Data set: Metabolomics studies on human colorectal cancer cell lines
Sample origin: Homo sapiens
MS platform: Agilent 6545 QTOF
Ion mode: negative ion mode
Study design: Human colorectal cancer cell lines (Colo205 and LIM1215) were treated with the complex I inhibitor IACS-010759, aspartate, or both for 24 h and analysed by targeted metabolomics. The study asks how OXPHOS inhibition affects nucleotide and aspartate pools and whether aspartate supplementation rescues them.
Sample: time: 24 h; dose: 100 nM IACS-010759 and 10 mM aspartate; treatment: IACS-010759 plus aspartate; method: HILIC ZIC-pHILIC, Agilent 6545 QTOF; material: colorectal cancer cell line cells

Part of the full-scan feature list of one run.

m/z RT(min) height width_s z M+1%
313.952 19.00 2.1e3 11 - -
78.978 19.02 2.4e3 7 - -
294.923 19.03 4.2e3 7 - -
416.840 19.03 2.2e3 59 - -
131.007 19.03 2.1e3 53 - -
603.986 19.05 2.3e3 24 - -
310.922 19.05 2.2e3 9 - -
435.082 19.06 2.2e3 76 - -
394.997 19.08 2.4e3 17 - -
189.050 19.09 3.2e3 19 - -
370.867 19.09 2.0e3 33 - -
214.914 19.10 3.0e3 68 - -
337.925 19.12 3.1e3 42 - -
257.932 19.12 2.3e3 3 - -
391.907 19.14 2.5e3 59 - -
138.019 19.14 1.9e3 22 - -
120.053 19.15 4.3e3 41 - -
103.004 19.15 2.2e3 58 - -
174.971 19.16 5.6e3 8 - -
194.939 19.16 3.1e3 48 - -
336.919 19.17 2.2e3 25 - -
259.924 19.17 2.1e3 4 - -
326.030 19.18 1.9e3 22 - -
313.951 19.20 2.9e3 9 - -
257.929 19.20 2.7e3 7 - -
352.097 19.21 3.9e3 20 - -
440.130 19.24 3.0e3 15 - -
241.964 19.24 2.3e3 87 - -
156.960 19.25 3.7e3 11 - -
199.954 19.26 2.2e3 88 - -
234.940 19.27 3.0e3 6 - -
425.079 19.27 2.5e3 22 1 34
562.899 19.28 2.0e3 7 - -
244.984 19.29 2.0e3 73 - -
231.005 19.30 2.6e3 16 - -
259.022 19.32 8.5e3 16 - -
259.041 19.32 3.7e3 20 - -
306.097 19.32 2.3e3 37 - -
238.998 19.32 2.2e3 21 - -
603.985 19.33 1.9e3 9 - -
234.923 19.34 6.5e3 51 - -
259.924 19.35 2.0e3 14 - -
311.167 19.36 2.1e3 82 - -
293.175 19.36 1.9e3 37 - -
281.002 19.37 2.2e3 46 - -
313.930 19.38 5.6e3 59 - -
292.911 19.39 5.5e3 43 - -
417.094 19.39 3.9e3 14 - -
313.951 19.39 2.6e3 25 - -
352.097 19.41 4.5e3 7 1 26
233.942 19.42 4.1e3 67 - -
331.000 19.42 2.0e3 14 - -
310.901 19.45 6.5e3 66 - -
336.919 19.46 1.9e3 20 - -
239.159 19.46 1.9e3 3 - -
175.036 19.47 2.6e3 19 - -
560.898 19.48 3.9e3 40 - -
132.044 19.48 2.4e3 16 - -
371.537 19.48 2.1e3 16 - -
233.924 19.50 7.4e3 70 - -
350.869 19.51 2.5e3 66 - -
189.032 19.51 2.1e3 32 - -
231.003 19.52 1.9e3 5 - -
234.004 19.54 4.4e3 64 - -
137.936 19.54 2.9e3 62 - -
196.903 19.54 2.4e3 43 - -
233.020 19.54 2.1e3 68 - -
132.030 19.55 4.9e3 20 - -
353.078 19.55 2.6e3 76 - -
239.158 19.55 2.5e3 11 - -
238.979 19.56 4.5e3 85 - -
194.906 19.56 3.0e3 58 - -
562.896 19.56 2.0e3 9 - -
417.073 19.58 7.8e3 67 1 33
190.031 19.58 2.8e3 63 - -
373.099 19.58 1.9e3 26 - -
258.940 19.59 5.6e3 116 - -
155.962 19.60 5.4e3 60 - -
190.014 19.60 4.5e3 72 - -
201.038 19.60 3.6e3 23 - -
293.890 19.60 2.6e3 57 - -
242.051 19.60 2.2e3 25 - -
241.030 19.60 2.1e3 21 - -
215.032 19.61 2.1e3 24 - -
61.999 19.62 6.1e3 36 - -
239.021 19.63 5.2e3 26 - -
99.009 19.64 4.4e3 22 - -
181.077 19.64 2.8e3 24 - -
85.030 19.64 2.1e3 20 - -
259.920 19.64 2.1e3 35 - -
306.097 19.64 1.9e3 11 - -
201.055 19.65 2.5e3 22 - -
196.905 19.65 2.1e3 17 - -
116.928 19.65 2.1e3 56 - -
221.030 19.67 3.2e3 23 - -
137.987 19.67 2.2e3 30 - -
146.025 19.68 3.4e3 34 - -
283.029 19.68 2.6e3 22 - -
141.019 19.68 2.4e3 24 - -
359.118 19.69 8.9e3 19 1 17
